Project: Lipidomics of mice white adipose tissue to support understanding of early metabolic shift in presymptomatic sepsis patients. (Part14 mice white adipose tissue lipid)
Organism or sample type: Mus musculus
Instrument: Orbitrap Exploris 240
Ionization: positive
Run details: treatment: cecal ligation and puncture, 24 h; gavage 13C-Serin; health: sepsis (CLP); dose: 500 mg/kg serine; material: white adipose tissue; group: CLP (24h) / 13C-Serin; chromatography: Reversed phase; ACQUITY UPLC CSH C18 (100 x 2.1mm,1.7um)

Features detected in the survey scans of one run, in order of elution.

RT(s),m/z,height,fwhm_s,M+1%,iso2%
538,762.477,1.4e6,8,51,-
538,832.583,1.2e6,12,51,-
539,706.573,1.7e6,10,38,-
539,580.530,1.5e6,9,42,-
539,602.512,1.0e6,8,-,-
539,652.550,9.9e5,24,-,-
541,676.552,9.5e5,9,52,-
541,704.556,2.5e6,10,50,-
541,798.599,2.1e6,14,55,16
541,780.591,1.3e6,12,51,-
541,463.415,1.1e6,10,36,-
542,857.586,1.5e6,10,32,-
542,926.253,1.0e6,8,85,68
542,600.497,9.9e5,7,-,-
542,891.212,7.2e5,8,-,-
543,465.430,5.0e6,10,37,-
544,856.583,2.8e6,10,-,-
545,538.519,6.7e6,9,38,8
545,837.616,4.1e6,24,-,-
545,792.553,3.0e6,9,48,17
545,754.538,3.0e6,9,48,-
545,510.488,1.7e6,9,36,-
545,487.412,9.8e5,10,32,-
545,1458.090,9.5e5,8,99,46
545,496.473,4.7e6,8,34,8
545,742.574,3.5e6,10,51,-
545,762.543,3.0e6,12,51,19
545,588.499,1.7e6,8,48,-
545,640.494,1.5e6,14,50,14
545,627.459,1.1e6,10,-,-
545,650.533,9.1e5,16,40,-
545,734.457,8.1e5,6,-,-
545,522.488,8.0e5,12,45,-
545,1484.104,7.3e5,8,-,-
546,622.504,4.4e6,10,41,-
546,772.526,3.1e6,9,52,22
546,768.553,1.8e6,11,-,-
546,501.428,3.6e6,8,32,5
546,678.566,8.4e5,36,-,-
546,643.434,7.8e5,10,50,-
547,449.435,3.5e6,12,-,-
547,860.616,2.5e6,11,56,-
547,467.447,1.7e6,18,33,-
547,1468.132,1.6e6,7,90,47
547,517.402,1.4e6,8,39,13
548,592.494,2.9e6,11,45,11
549,782.607,1.1e6,9,46,-
549,702.567,8.6e5,9,-,-
549,818.524,7.7e5,11,66,-
550,489.428,1.5e6,12,-,-
550,450.439,1.3e6,12,-,-
550,597.449,9.7e5,11,56,-
550,632.438,7.2e5,10,-,-
551,792.591,2.3e6,11,54,-
551,838.622,1.2e6,20,-,-
552,666.566,2.0e6,27,-,-
552,638.537,2.6e6,9,43,9
552,490.426,1.9e6,9,33,-
552,473.399,9.8e5,8,32,-
552,620.526,7.5e5,10,-,-
553,631.434,1.6e6,11,-,-
553,546.488,9.4e5,7,40,-
554,770.605,5.2e6,16,49,-
554,840.575,3.7e6,13,53,-
554,615.459,2.4e6,11,42,-
554,667.571,8.9e5,27,-,-
556,628.494,5.9e6,9,42,11
556,633.450,1.6e6,7,49,14
556,649.423,1.5e6,7,47,15
557,652.514,8.7e5,7,44,-
557,609.428,8.6e5,5,45,-
558,654.510,2.6e6,7,45,30
558,720.615,1.0e6,5,46,-
558,804.613,9.6e5,14,-,-
558,588.499,4.2e6,6,45,-
558,664.552,3.4e6,7,45,-
558,773.589,3.0e6,12,30,-
558,1194.817,1.3e6,6,103,-
559,768.590,2.2e6,12,49,-
559,862.634,1.1e6,5,58,-
559,850.556,9.0e5,5,80,-
560,361.274,1.2e6,8,-,-
560,845.539,1.2e6,4,-,-
560,1494.152,9.5e5,3,-,-
561,772.583,6.7e6,12,-,-
561,580.495,2.5e6,9,-,-
561,1185.857,1.8e6,5,108,-
561,571.471,9.6e5,5,-,-
562,706.572,5.3e6,8,54,-
562,780.562,4.0e6,10,-,-
562,776.556,1.7e6,7,-,-
562,1152.869,4.9e6,11,-,-
562,792.554,1.5e6,8,-,-
563,779.559,6.1e6,11,107,-
563,1460.104,4.5e6,9,87,48
563,833.672,1.9e6,16,-,-
563,800.548,1.8e6,18,-,-
563,388.394,1.2e6,196,-,-
564,726.541,5.0e6,10,70,-
564,1161.351,3.0e6,5,92,56
